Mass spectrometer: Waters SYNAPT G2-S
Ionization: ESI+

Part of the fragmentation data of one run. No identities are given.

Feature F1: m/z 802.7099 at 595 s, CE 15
798.7696 <48>, 766.7114 <34>, 756.5426 <34>, 756.4532 <36>, 731.1950 <46>, 728.5504 <48>, 722.0583 <32>, 720.4686 <100>, 718.6626 <29>, 691.3435 <29>, 599.9835 <30>, 518.6318 <36>, 129.1013 <44>, 120.0798 <31>

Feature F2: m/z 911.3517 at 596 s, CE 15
907.4736 <97>, 890.0729 <83>, 884.3748 <63>, 867.9778 <61>, 853.0841 <62>, 840.4641 <79>, 810.9930 <94>, 807.4210 <61>, 798.9330 <69>, 775.4814 <61>, 770.4683 <100>, 708.2519 <58>, 543.8121 <74>, 129.1007 <77>

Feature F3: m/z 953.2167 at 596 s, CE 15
950.6665 <55>, 948.5961 <75>, 933.9818 <100>, 916.4050 <42>, 905.4150 <57>, 899.6129 <50>, 881.4552 <42>, 841.6491 <52>, 821.3262 <61>, 820.9614 <52>, 798.9081 <59>, 772.4595 <71>, 181.9141 <45>, 129.1022 <49>

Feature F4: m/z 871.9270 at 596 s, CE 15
867.1324 <64>, 866.9652 <48>, 864.4845 <45>, 846.1127 <45>, 841.9980 <66>, 838.3545 <47>, 796.0170 <56>, 782.7324 <44>, 701.7871 <100>, 696.4617 <59>, 476.2588 <48>, 466.3637 <76>, 465.4733 <71>, 120.0793 <47>

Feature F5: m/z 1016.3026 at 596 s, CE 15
981.4397 <42>, 966.1557 <100>, 900.4630 <69>, 875.6679 <88>, 848.5792 <45>, 846.9164 <41>, 821.5567 <39>, 803.6978 <38>, 798.8683 <57>, 782.4170 <39>, 776.9002 <46>, 776.8088 <79>, 733.3850 <48>, 666.3434 <62>

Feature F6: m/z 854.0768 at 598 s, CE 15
851.9464 <33>, 848.2178 <31>, 846.1301 <32>, 835.0511 <52>, 830.3013 <31>, 830.0672 <100>, 819.6974 <46>, 811.6068 <46>, 778.6008 <29>, 773.1010 <47>, 702.8947 <37>, 475.3255 <35>, 216.7754 <41>, 150.9748 <33>

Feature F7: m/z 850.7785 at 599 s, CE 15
849.1229 <24>, 842.6365 <100>, 841.9222 <25>, 837.2990 <27>, 817.7259 <23>, 815.6062 <31>, 804.5344 <26>, 802.9513 <41>, 792.7463 <23>, 778.0278 <27>, 773.0052 <51>, 741.8257 <23>, 709.7090 <33>, 376.9464 <24>

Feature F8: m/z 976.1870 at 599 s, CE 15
966.7750 <40>, 966.6087 <47>, 962.0400 <48>, 960.8741 <61>, 944.4453 <60>, 937.6594 <43>, 899.6310 <38>, 882.4513 <44>, 812.5574 <100>, 805.1823 <38>, 766.5857 <42>, 754.0625 <39>, 698.7151 <55>, 683.5723 <58>

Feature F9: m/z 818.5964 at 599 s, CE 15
813.1416 <67>, 812.4792 <55>, 787.4768 <68>, 782.3928 <63>, 738.9953 <50>, 694.8663 <48>, 670.8572 <56>, 636.8912 <45>, 598.3656 <100>, 575.8002 <40>, 439.2445 <42>, 427.1348 <38>, 193.1361 <38>, 110.0693 <41>

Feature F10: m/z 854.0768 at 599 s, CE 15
851.2195 <69>, 844.1917 <56>, 836.3921 <57>, 835.7898 <51>, 832.6289 <46>, 804.4033 <99>, 794.6630 <51>, 781.5623 <42>, 760.5588 <87>, 753.7092 <47>, 630.3383 <51>, 569.6103 <48>, 439.1292 <100>, 110.0708 <46>

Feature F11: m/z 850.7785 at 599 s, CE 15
845.7558 <48>, 839.7927 <43>, 833.3464 <54>, 822.7162 <73>, 814.6675 <97>, 808.7398 <47>, 785.6487 <52>, 759.3242 <50>, 714.4236 <43>, 700.2609 <100>, 669.6356 <47>, 618.6703 <47>, 234.7749 <46>, 217.0991 <49>

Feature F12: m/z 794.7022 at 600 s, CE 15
791.7084 <78>, 791.6760 <78>, 785.9490 <62>, 778.4095 <75>, 754.5262 <100>, 734.0775 <74>, 717.9277 <83>, 703.5447 <70>, 684.7098 <55>, 601.1609 <78>, 578.3076 <62>, 578.0773 <63>, 236.7903 <74>, 70.0653 <67>

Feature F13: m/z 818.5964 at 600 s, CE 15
816.0302 <91>, 794.3325 <48>, 778.4238 <48>, 775.9260 <54>, 759.1597 <75>, 749.3981 <50>, 702.3683 <69>, 634.6885 <53>, 446.2939 <68>, 247.1093 <97>, 243.1501 <72>, 211.1521 <44>, 155.1209 <41>, 129.1015 <100>

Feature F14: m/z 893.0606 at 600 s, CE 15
888.0244 <51>, 865.1107 <58>, 862.3729 <71>, 860.8199 <39>, 859.6188 <100>, 857.1968 <41>, 843.3817 <45>, 825.9490 <52>, 811.9395 <41>, 788.5300 <34>, 766.9057 <39>, 354.1946 <41>, 91.8941 <35>, 67.9522 <58>

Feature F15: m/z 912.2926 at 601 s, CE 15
908.1655 <52>, 906.7443 <37>, 875.4675 <53>, 869.0731 <35>, 862.6565 <47>, 830.1050 <68>, 786.9575 <45>, 752.5137 <100>, 744.5457 <42>, 735.8378 <50>, 728.7228 <35>, 710.2421 <36>, 633.1619 <66>, 129.1006 <51>

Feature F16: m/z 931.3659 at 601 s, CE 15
927.6598 <100>, 927.4702 <76>, 927.0754 <82>, 912.9218 <63>, 885.7479 <77>, 878.3237 <56>, 833.1939 <57>, 770.3914 <70>, 736.1724 <59>, 710.2560 <70>, 692.4406 <70>, 566.5399 <77>, 311.0223 <96>, 136.0731 <56>

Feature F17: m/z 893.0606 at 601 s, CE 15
888.1695 <53>, 885.7241 <59>, 885.5455 <64>, 881.7065 <52>, 873.2727 <59>, 869.9928 <100>, 869.7861 <55>, 865.5914 <85>, 864.5097 <54>, 853.5968 <91>, 840.7177 <63>, 816.4466 <60>, 773.9484 <51>, 766.9059 <92>

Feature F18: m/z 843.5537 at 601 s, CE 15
839.6979 <42>, 833.4459 <57>, 833.4331 <45>, 830.9872 <76>, 812.9094 <100>, 807.9814 <80>, 764.0034 <40>, 759.5798 <64>, 750.8723 <51>, 725.9095 <47>, 701.2355 <77>, 694.3169 <47>, 612.3368 <66>, 609.2392 <70>

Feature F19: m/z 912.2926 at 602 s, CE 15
895.2923 <35>, 884.1339 <44>, 868.0264 <64>, 856.4435 <44>, 847.2012 <39>, 824.0897 <29>, 817.1462 <37>, 815.6787 <38>, 805.4260 <71>, 778.7372 <40>, 759.9329 <42>, 724.6266 <42>, 515.1291 <100>, 359.9876 <98>

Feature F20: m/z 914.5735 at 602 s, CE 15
896.8538 <30>, 892.3168 <38>, 883.7880 <39>, 859.0552 <30>, 854.0848 <62>, 836.7177 <74>, 824.6467 <100>, 823.1682 <25>, 816.2193 <33>, 807.1121 <34>, 778.1194 <34>, 739.0839 <33>, 734.3860 <28>, 714.3752 <30>

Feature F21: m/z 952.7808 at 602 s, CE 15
950.9577 <53>, 943.2411 <65>, 939.2250 <75>, 937.2524 <78>, 935.4399 <59>, 925.3074 <69>, 894.3695 <67>, 884.3989 <100>, 882.5921 <60>, 870.2575 <65>, 866.3574 <62>, 370.3728 <58>, 292.9044 <82>, 92.9301 <96>

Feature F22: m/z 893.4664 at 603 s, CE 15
891.9553 <98>, 891.7112 <50>, 885.6113 <78>, 870.7267 <56>, 865.5661 <46>, 809.2995 <54>, 803.8387 <63>, 789.6356 <43>, 770.8856 <62>, 769.5723 <59>, 757.8182 <100>, 724.8868 <42>, 244.9519 <92>, 129.1022 <58>

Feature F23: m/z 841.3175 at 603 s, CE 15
839.5269 <100>, 830.7726 <95>, 808.0927 <44>, 742.6046 <90>, 739.3998 <48>, 732.0305 <52>, 696.9009 <44>, 688.7305 <84>, 673.3592 <45>, 670.3664 <61>, 666.5142 <59>, 136.0745 <71>, 86.0950 <47>, 84.0443 <56>

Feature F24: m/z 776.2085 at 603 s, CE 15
765.0996 <19>, 763.3869 <16>, 761.2688 <26>, 691.8494 <14>, 691.0295 <15>, 681.5921 <14>, 668.0391 <16>, 654.3867 <27>, 636.6905 <17>, 605.6006 <19>, 504.2151 <14>, 191.0856 <14>, 190.8411 <100>, 129.1024 <33>

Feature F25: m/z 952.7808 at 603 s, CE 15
951.0739 <31>, 947.6580 <35>, 943.1415 <25>, 941.7268 <30>, 937.0089 <31>, 932.5169 <30>, 904.7183 <42>, 903.7655 <24>, 887.1534 <26>, 875.9859 <25>, 863.3331 <100>, 830.9277 <41>, 735.7250 <26>, 101.0890 <27>

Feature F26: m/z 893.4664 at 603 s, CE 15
868.5416 <42>, 858.9142 <66>, 855.4389 <47>, 849.5280 <74>, 846.5026 <49>, 803.4465 <43>, 795.7487 <42>, 778.3742 <100>, 771.6119 <51>, 735.5037 <46>, 718.9198 <53>, 631.3311 <69>, 254.9028 <44>, 136.0752 <45>

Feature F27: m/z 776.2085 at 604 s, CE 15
755.6108 <34>, 753.8770 <28>, 694.6559 <28>, 681.3403 <37>, 668.9411 <23>, 655.6463 <24>, 626.2716 <39>, 601.2431 <100>, 593.0223 <55>, 583.9525 <85>, 550.6677 <22>, 537.6323 <22>, 231.1178 <22>, 136.0736 <26>

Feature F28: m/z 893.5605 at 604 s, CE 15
891.9774 <60>, 885.6506 <67>, 864.8545 <62>, 842.5879 <52>, 841.3096 <62>, 836.5721 <51>, 830.1994 <81>, 826.3513 <50>, 825.3575 <58>, 821.0266 <58>, 811.7189 <100>, 811.5856 <69>, 793.9458 <56>, 791.5785 <48>

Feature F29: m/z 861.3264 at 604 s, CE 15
852.9777 <12>, 849.5455 <15>, 847.8574 <18>, 846.2485 <20>, 844.5492 <14>, 835.1372 <14>, 791.8646 <22>, 781.8554 <18>, 741.1247 <12>, 727.2300 <15>, 644.1907 <18>, 354.0723 <48>, 286.9133 <21>, 164.8952 <100>

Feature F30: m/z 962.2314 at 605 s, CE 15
962.2328 <42>, 954.7921 <30>, 950.9036 <33>, 947.8752 <85>, 931.9727 <35>, 927.9902 <43>, 905.3035 <31>, 888.8206 <100>, 872.4438 <35>, 849.0081 <56>, 830.2385 <54>, 800.9704 <33>, 225.9718 <68>, 147.8369 <53>

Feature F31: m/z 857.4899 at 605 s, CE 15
852.3065 <70>, 850.3076 <65>, 849.2717 <85>, 849.2545 <90>, 830.2688 <59>, 829.9458 <74>, 802.5350 <81>, 798.2184 <96>, 789.2858 <59>, 778.6888 <76>, 750.9086 <100>, 745.7130 <84>, 615.8508 <56>, 181.0971 <64>

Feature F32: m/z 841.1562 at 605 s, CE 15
833.1870 <20>, 823.2491 <30>, 811.4387 <24>, 786.9610 <17>, 785.1735 <26>, 774.8939 <26>, 757.9336 <17>, 730.2104 <17>, 724.2040 <21>, 716.0438 <19>, 707.6955 <18>, 679.9827 <23>, 593.8030 <18>, 371.1113 <100>

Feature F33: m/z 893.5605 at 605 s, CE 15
890.6505 <100>, 878.5837 <80>, 870.0333 <72>, 867.9886 <65>, 851.7699 <60>, 850.0594 <62>, 848.1808 <56>, 838.7192 <59>, 784.7562 <67>, 781.5105 <63>, 757.2820 <89>, 732.3711 <77>, 627.3690 <54>, 86.0958 <57>

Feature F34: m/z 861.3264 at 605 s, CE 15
841.2900 <46>, 829.4188 <47>, 821.1583 <100>, 812.0282 <80>, 799.3445 <67>, 799.1160 <43>, 793.4292 <48>, 787.6226 <67>, 784.1742 <77>, 782.4142 <87>, 752.4121 <44>, 702.1192 <77>, 674.1923 <85>, 554.0381 <57>

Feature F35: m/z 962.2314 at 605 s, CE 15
947.9608 <65>, 940.7429 <56>, 931.5294 <55>, 920.3521 <96>, 906.2840 <70>, 885.1105 <100>, 884.8502 <79>, 878.4493 <73>, 869.2964 <86>, 860.4977 <58>, 838.5711 <81>, 787.2759 <87>, 747.7789 <99>, 697.6664 <57>

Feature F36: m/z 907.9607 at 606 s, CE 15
906.3696 <58>, 906.3298 <46>, 905.6391 <45>, 899.7358 <36>, 890.0155 <47>, 888.6838 <43>, 884.3478 <36>, 880.3923 <81>, 877.7717 <43>, 871.0882 <83>, 837.8878 <37>, 821.9765 <100>, 812.6409 <35>, 684.1823 <39>

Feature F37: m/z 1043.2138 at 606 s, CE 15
1024.8308 <39>, 1016.9586 <31>, 1007.4721 <29>, 953.7493 <31>, 944.2901 <26>, 942.3704 <76>, 916.4952 <41>, 872.9156 <52>, 863.7570 <27>, 862.3764 <39>, 796.0336 <29>, 762.4200 <48>, 735.2358 <28>, 275.8798 <100>

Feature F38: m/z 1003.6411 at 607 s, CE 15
969.7386 <100>, 955.4113 <34>, 928.8493 <88>, 895.9941 <35>, 865.4664 <63>, 847.0381 <35>, 833.2686 <65>, 806.7731 <41>, 795.2154 <40>, 739.4205 <93>, 727.1968 <37>, 676.2548 <43>, 603.3153 <45>, 476.8250 <43>

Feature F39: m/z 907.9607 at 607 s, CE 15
906.1367 <33>, 888.7590 <83>, 860.4841 <33>, 844.7629 <100>, 813.3705 <28>, 811.4545 <32>, 808.1742 <36>, 804.0167 <29>, 788.2032 <28>, 767.0910 <27>, 743.8140 <27>, 678.2399 <29>, 616.1534 <52>, 602.6174 <28>

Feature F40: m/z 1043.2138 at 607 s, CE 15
1007.9283 <75>, 995.2590 <75>, 981.7191 <97>, 926.2876 <82>, 893.6771 <68>, 865.4729 <89>, 848.5461 <72>, 783.0471 <65>, 781.8732 <100>, 690.1041 <71>, 669.5930 <78>, 579.7118 <82>, 390.3833 <91>, 120.0830 <65>

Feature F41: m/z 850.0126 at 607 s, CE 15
844.4420 <62>, 839.8632 <62>, 809.1216 <86>, 748.6638 <100>, 723.6780 <46>, 723.6431 <73>, 693.3342 <45>, 601.9326 <43>, 519.7433 <53>, 488.2392 <57>, 418.8549 <65>, 194.7875 <93>, 129.1013 <48>, 120.0812 <57>

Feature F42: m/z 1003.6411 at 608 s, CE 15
994.8990 <84>, 992.0500 <68>, 977.5276 <50>, 976.8030 <48>, 966.5601 <69>, 961.3451 <42>, 958.8911 <71>, 952.4583 <92>, 901.4962 <42>, 869.5865 <45>, 791.0978 <57>, 773.8592 <50>, 732.3736 <46>, 543.1245 <100>

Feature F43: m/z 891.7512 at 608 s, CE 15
888.6392 <62>, 887.7880 <56>, 877.3086 <75>, 867.4298 <88>, 864.9650 <55>, 861.1452 <70>, 858.1584 <58>, 854.5640 <95>, 847.5472 <55>, 826.0500 <99>, 797.9144 <100>, 752.2740 <68>, 362.2120 <74>, 65.0670 <54>

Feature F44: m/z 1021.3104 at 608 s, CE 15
1021.3171 <40>, 1019.4600 <64>, 1016.3567 <47>, 1011.3951 <74>, 1009.0981 <39>, 1002.6217 <66>, 952.9131 <39>, 884.6097 <42>, 864.7778 <42>, 862.3771 <39>, 823.2300 <100>, 788.1536 <45>, 759.0818 <33>, 532.2159 <49>

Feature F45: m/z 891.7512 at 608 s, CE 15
889.9026 <47>, 888.2182 <32>, 887.1797 <100>, 877.9955 <43>, 865.2748 <50>, 860.4583 <41>, 850.3887 <56>, 816.0314 <48>, 803.5581 <33>, 786.9191 <36>, 686.5697 <44>, 142.0783 <63>, 129.1038 <44>, 84.0803 <30>

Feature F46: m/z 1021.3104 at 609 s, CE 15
1019.7871 <82>, 1011.6027 <47>, 1008.0961 <100>, 999.5925 <97>, 949.0442 <72>, 925.0912 <54>, 896.9725 <90>, 887.4767 <46>, 884.5059 <45>, 866.8859 <46>, 856.0451 <55>, 840.7426 <56>, 813.5676 <50>, 742.2568 <46>

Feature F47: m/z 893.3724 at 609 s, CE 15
889.9419 <21>, 883.2369 <46>, 879.6957 <20>, 879.6671 <26>, 879.4106 <36>, 879.2709 <20>, 875.1029 <23>, 862.5063 <27>, 861.1705 <28>, 814.7747 <33>, 807.7331 <31>, 794.7502 <47>, 787.0940 <100>, 66.9344 <53>

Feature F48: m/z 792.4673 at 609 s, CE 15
787.8114 <43>, 757.4023 <27>, 756.9042 <32>, 727.0063 <35>, 702.7913 <43>, 700.8798 <28>, 691.3864 <36>, 661.3838 <30>, 656.6516 <31>, 563.2708 <32>, 254.1251 <26>, 201.9737 <100>, 129.1021 <31>, 94.0860 <42>

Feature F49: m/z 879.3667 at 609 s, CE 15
869.2838 <68>, 860.4296 <64>, 820.5065 <68>, 807.0128 <72>, 789.7767 <91>, 778.8171 <56>, 750.1355 <67>, 712.9966 <100>, 708.6846 <52>, 707.3376 <58>, 631.9148 <49>, 463.5341 <72>, 420.0410 <57>, 86.0955 <71>

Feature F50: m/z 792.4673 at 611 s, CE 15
750.1227 <62>, 688.9227 <82>, 665.6990 <57>, 655.8018 <56>, 631.4075 <100>, 576.2908 <100>, 569.2727 <61>, 445.9291 <55>, 342.1197 <57>, 242.1535 <69>, 217.1304 <55>, 213.0523 <56>, 129.1041 <91>, 120.0818 <93>

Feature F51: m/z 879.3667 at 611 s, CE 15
869.6316 <35>, 867.7651 <32>, 867.4672 <46>, 863.3839 <35>, 812.4171 <32>, 811.4005 <37>, 782.6397 <32>, 701.7202 <45>, 583.8508 <46>, 572.3312 <33>, 516.2758 <100>, 310.1362 <38>, 136.0746 <38>, 86.0968 <66>

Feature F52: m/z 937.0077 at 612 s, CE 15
930.6848 <66>, 926.7061 <71>, 921.9630 <68>, 899.9984 <45>, 898.7136 <87>, 891.1442 <100>, 884.9933 <83>, 859.7476 <45>, 852.6627 <68>, 852.4863 <44>, 813.7105 <71>, 697.1533 <81>, 159.1157 <64>, 53.9851 <43>

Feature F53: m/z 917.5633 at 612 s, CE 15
917.5699 <74>, 913.9917 <89>, 893.3420 <58>, 891.6443 <54>, 890.7377 <85>, 890.5204 <61>, 868.2916 <90>, 854.1500 <60>, 841.7831 <100>, 825.8214 <62>, 819.0436 <58>, 810.3477 <64>, 785.8977 <65>, 367.6863 <88>

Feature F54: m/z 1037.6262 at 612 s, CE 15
1031.2625 <44>, 1025.2950 <76>, 1017.9040 <35>, 963.9047 <50>, 950.3821 <35>, 930.5947 <54>, 913.3110 <100>, 883.8533 <36>, 871.6422 <35>, 868.6843 <45>, 758.8140 <56>, 750.6324 <37>, 719.0814 <35>, 647.3670 <40>

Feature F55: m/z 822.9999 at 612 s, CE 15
809.6537 <100>, 805.4239 <78>, 796.1732 <84>, 761.0680 <56>, 756.8130 <49>, 740.5170 <91>, 674.8487 <54>, 669.7751 <86>, 647.3577 <55>, 629.3044 <78>, 619.2707 <55>, 282.7670 <49>, 180.0793 <48>, 120.0813 <78>

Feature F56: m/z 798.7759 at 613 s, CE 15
796.0944 <45>, 789.9456 <37>, 784.4251 <27>, 770.5958 <23>, 769.4722 <27>, 765.7075 <40>, 759.7195 <32>, 669.5412 <32>, 623.8455 <38>, 576.2267 <24>, 522.1788 <22>, 466.3956 <26>, 222.7930 <100>, 84.0820 <24>

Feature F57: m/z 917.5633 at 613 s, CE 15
870.0159 <39>, 866.8845 <60>, 847.9512 <42>, 845.6819 <39>, 839.9542 <39>, 839.6432 <50>, 823.2449 <65>, 788.7698 <50>, 787.4456 <40>, 748.6939 <51>, 736.2528 <63>, 701.1277 <89>, 660.1237 <50>, 325.8483 <100>

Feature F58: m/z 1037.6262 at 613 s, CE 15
1033.5494 <60>, 1029.5410 <39>, 1015.5491 <41>, 962.8500 <45>, 931.1119 <41>, 916.8441 <49>, 869.4814 <58>, 862.5369 <52>, 858.5617 <87>, 858.2064 <55>, 856.8783 <100>, 819.0651 <52>, 785.7634 <59>, 739.4150 <54>

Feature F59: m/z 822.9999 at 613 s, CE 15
814.2623 <43>, 792.6439 <37>, 790.1201 <100>, 784.4115 <60>, 758.3585 <54>, 709.4094 <52>, 698.7061 <44>, 693.0285 <80>, 660.9374 <75>, 572.5544 <61>, 541.9134 <74>, 519.6558 <46>, 172.1092 <52>, 141.0998 <43>

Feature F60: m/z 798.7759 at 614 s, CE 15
778.3839 <16>, 749.3856 <14>, 749.3709 <16>, 736.6467 <16>, 734.8975 <34>, 679.3299 <17>, 670.9623 <15>, 641.3645 <19>, 540.9232 <16>, 439.1982 <18>, 280.1644 <14>, 208.8842 <100>, 141.1017 <13>, 86.0950 <18>

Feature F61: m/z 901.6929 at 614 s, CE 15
891.8062 <37>, 886.1088 <32>, 880.9395 <100>, 876.5150 <29>, 870.8790 <43>, 868.8326 <49>, 868.7930 <33>, 863.9193 <29>, 845.7123 <42>, 841.4085 <31>, 818.1996 <48>, 813.9825 <50>, 792.9597 <42>, 114.0743 <34>

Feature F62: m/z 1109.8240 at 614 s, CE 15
1106.6578 <43>, 1071.1069 <33>, 1069.6628 <63>, 1064.9821 <40>, 1045.2621 <31>, 954.9922 <91>, 937.5844 <30>, 932.5085 <28>, 748.9443 <33>, 716.5908 <41>, 711.3496 <50>, 488.9610 <29>, 141.8218 <98>, 125.0624 <100>

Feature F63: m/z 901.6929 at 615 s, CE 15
876.8745 <71>, 862.5817 <63>, 858.8025 <100>, 858.7927 <45>, 854.9929 <45>, 853.6037 <54>, 824.5201 <60>, 788.3964 <48>, 760.9091 <45>, 740.6961 <53>, 723.7576 <60>, 689.7642 <67>, 448.7823 <51>, 243.8271 <89>

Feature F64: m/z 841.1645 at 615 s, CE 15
821.0306 <42>, 819.1852 <48>, 817.8528 <100>, 802.5363 <44>, 798.2745 <40>, 797.0255 <65>, 778.2084 <65>, 777.3031 <63>, 758.7471 <53>, 746.7932 <58>, 698.4752 <92>, 677.6763 <50>, 616.8342 <45>, 86.0965 <41>

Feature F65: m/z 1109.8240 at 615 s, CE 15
1104.3850 <78>, 1052.5807 <49>, 1050.3643 <76>, 1032.3071 <66>, 1003.9050 <48>, 957.7806 <51>, 939.1016 <59>, 934.6589 <79>, 837.0433 <71>, 831.9927 <100>, 811.2221 <64>, 795.4396 <65>, 707.8635 <60>, 356.1724 <64>

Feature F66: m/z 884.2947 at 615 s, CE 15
879.1577 <59>, 878.0564 <80>, 866.7842 <57>, 849.2734 <67>, 848.9540 <57>, 847.4762 <65>, 839.4862 <68>, 837.6808 <100>, 813.9629 <53>, 803.4763 <59>, 752.7058 <80>, 116.1149 <90>, 102.1089 <50>, 52.9508 <54>

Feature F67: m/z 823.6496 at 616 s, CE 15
769.8773 <38>, 746.8673 <35>, 734.9454 <51>, 714.8857 <45>, 696.6294 <39>, 653.0473 <61>, 645.0164 <44>, 594.5571 <52>, 536.3069 <38>, 380.4208 <100>, 258.1478 <37>, 197.1084 <69>, 136.0765 <57>, 120.0791 <43>

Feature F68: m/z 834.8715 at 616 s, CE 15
823.0232 <16>, 809.3469 <16>, 796.2245 <25>, 746.0527 <54>, 739.8218 <21>, 730.8366 <40>, 697.7111 <15>, 685.2282 <23>, 662.2271 <22>, 448.8461 <100>, 394.7231 <71>, 289.9519 <17>, 287.7451 <53>, 270.7616 <28>

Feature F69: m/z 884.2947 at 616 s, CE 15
878.8550 <72>, 877.6548 <60>, 872.0502 <80>, 849.9951 <100>, 846.4520 <60>, 802.8456 <58>, 784.4183 <82>, 771.9094 <58>, 720.4487 <99>, 667.6381 <75>, 654.3480 <68>, 640.3974 <72>, 502.5269 <84>, 405.2177 <90>

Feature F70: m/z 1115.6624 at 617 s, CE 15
1107.9191 <57>, 1089.9554 <66>, 1086.3427 <79>, 1081.5697 <73>, 1078.1088 <55>, 1053.0260 <66>, 1028.3627 <57>, 1004.6777 <56>, 997.5530 <57>, 980.2711 <100>, 949.2772 <80>, 924.5783 <66>, 919.2523 <75>, 769.4728 <77>

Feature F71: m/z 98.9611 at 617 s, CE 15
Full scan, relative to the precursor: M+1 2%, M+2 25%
95.6167 <17>, 91.3014 <8>, 84.6691 <100>, 69.8519 <83>, 62.9230 <18>, 52.0349 <9>

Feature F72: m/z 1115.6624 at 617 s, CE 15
1105.2070 <43>, 1089.2495 <57>, 1084.1327 <85>, 1078.2384 <48>, 1026.5352 <36>, 938.9848 <38>, 906.1562 <45>, 835.2324 <100>, 786.1140 <54>, 752.3497 <65>, 708.3553 <38>, 533.9261 <33>, 249.1227 <36>, 236.1152 <34>

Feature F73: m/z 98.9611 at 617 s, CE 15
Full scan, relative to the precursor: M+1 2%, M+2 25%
83.9700 <100>, 83.9055 <88>

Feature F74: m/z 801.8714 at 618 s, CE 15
800.1775 <46>, 784.3421 <100>, 772.7634 <52>, 765.4247 <50>, 762.1044 <58>, 741.1119 <84>, 724.8307 <48>, 715.1355 <65>, 562.8282 <45>, 405.0644 <48>, 155.0010 <57>, 112.0276 <45>, 80.9914 <46>, 52.9272 <77>

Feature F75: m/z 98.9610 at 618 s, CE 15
68.0706 <100>

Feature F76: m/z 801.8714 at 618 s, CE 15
790.9088 <22>, 780.4988 <28>, 723.2081 <36>, 694.6610 <30>, 661.5073 <28>, 491.2571 <22>, 467.3445 <27>, 437.1162 <33>, 414.2381 <22>, 407.8353 <43>, 380.1511 <24>, 371.0346 <25>, 282.1807 <23>, 130.0278 <100>

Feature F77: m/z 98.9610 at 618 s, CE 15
91.4923 <100>

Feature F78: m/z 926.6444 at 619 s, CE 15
915.7189 <50>, 909.2755 <100>, 906.1060 <42>, 896.9250 <86>, 880.1935 <54>, 874.9522 <35>, 874.6146 <36>, 853.7172 <47>, 851.7231 <34>, 849.8840 <55>, 834.1459 <47>, 226.8665 <35>, 95.9223 <70>, 68.0602 <38>

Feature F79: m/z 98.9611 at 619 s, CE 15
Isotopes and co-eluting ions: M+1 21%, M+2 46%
84.0612 <53>, 74.0295 <29>, 73.9619 <38>, 70.0923 <100>, 68.0991 <27>, 55.0044 <56>

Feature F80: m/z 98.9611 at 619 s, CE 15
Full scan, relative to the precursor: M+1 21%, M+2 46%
95.0605 <92>, 90.6143 <59>, 83.2544 <100>, 80.1269 <60>

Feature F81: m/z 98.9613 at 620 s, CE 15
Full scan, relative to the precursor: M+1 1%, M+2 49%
90.9458 <33>, 89.0680 <23>, 87.9435 <36>, 86.8781 <100>, 86.0726 <54>, 80.9171 <16>, 68.0973 <24>, 67.0693 <70>, 63.9028 <15>, 61.9718 <16>, 61.8924 <13>, 56.0647 <58>, 55.9649 <30>, 52.0757 <66>

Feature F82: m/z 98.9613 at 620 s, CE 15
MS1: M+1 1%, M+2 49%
96.4968 <23>, 74.1352 <5>, 74.1003 <100>, 73.7103 <23>, 66.8844 <11>

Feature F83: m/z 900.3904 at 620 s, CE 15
898.5616 <40>, 893.7077 <61>, 891.5474 <100>, 868.5393 <52>, 868.0334 <63>, 866.9928 <60>, 854.8942 <60>, 842.5286 <39>, 838.2845 <60>, 829.8593 <53>, 737.6288 <43>, 245.2628 <37>, 168.8864 <39>, 162.9312 <35>

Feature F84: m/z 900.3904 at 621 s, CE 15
894.1235 <63>, 881.0140 <55>, 870.7922 <65>, 843.4854 <44>, 841.6904 <59>, 830.4418 <87>, 812.9049 <65>, 806.5638 <100>, 796.5991 <70>, 786.3562 <48>, 783.1653 <55>, 734.3876 <45>, 665.0103 <59>, 441.3806 <67>

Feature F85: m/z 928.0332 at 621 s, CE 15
925.3864 <68>, 925.0192 <58>, 915.9623 <54>, 901.9758 <75>, 898.0977 <91>, 883.2747 <92>, 882.8074 <100>, 870.8049 <58>, 836.9069 <66>, 831.0438 <76>, 825.7816 <49>, 738.2790 <57>, 128.8548 <51>, 76.0801 <56>

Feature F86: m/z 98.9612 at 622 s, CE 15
99.0670 <100>

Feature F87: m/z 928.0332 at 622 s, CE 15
907.3225 <100>, 888.1383 <59>, 884.8181 <76>, 870.6663 <70>, 848.4359 <56>, 848.2823 <74>, 847.2826 <77>, 845.2150 <59>, 841.5798 <66>, 798.4557 <74>, 798.0830 <53>, 593.2986 <51>, 272.8984 <49>, 245.0996 <71>

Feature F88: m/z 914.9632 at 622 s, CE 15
906.0928 <64>, 900.9781 <66>, 875.4276 <64>, 830.2435 <77>, 820.6664 <93>, 814.0535 <61>, 746.0125 <91>, 742.0273 <68>, 741.1296 <62>, 641.8718 <63>, 613.4874 <57>, 577.5127 <100>, 406.1835 <92>, 120.0832 <67>

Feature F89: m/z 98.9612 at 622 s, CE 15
95.7597 <100>

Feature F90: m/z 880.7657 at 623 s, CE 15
878.6666 <53>, 873.6249 <100>, 872.0436 <27>, 867.1366 <49>, 865.7865 <88>, 857.9653 <27>, 845.6025 <72>, 818.2257 <23>, 816.9055 <39>, 771.0450 <23>, 274.2432 <29>, 145.1413 <29>, 94.9725 <46>, 90.9906 <44>

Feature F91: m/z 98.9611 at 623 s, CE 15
54.5731 <100>
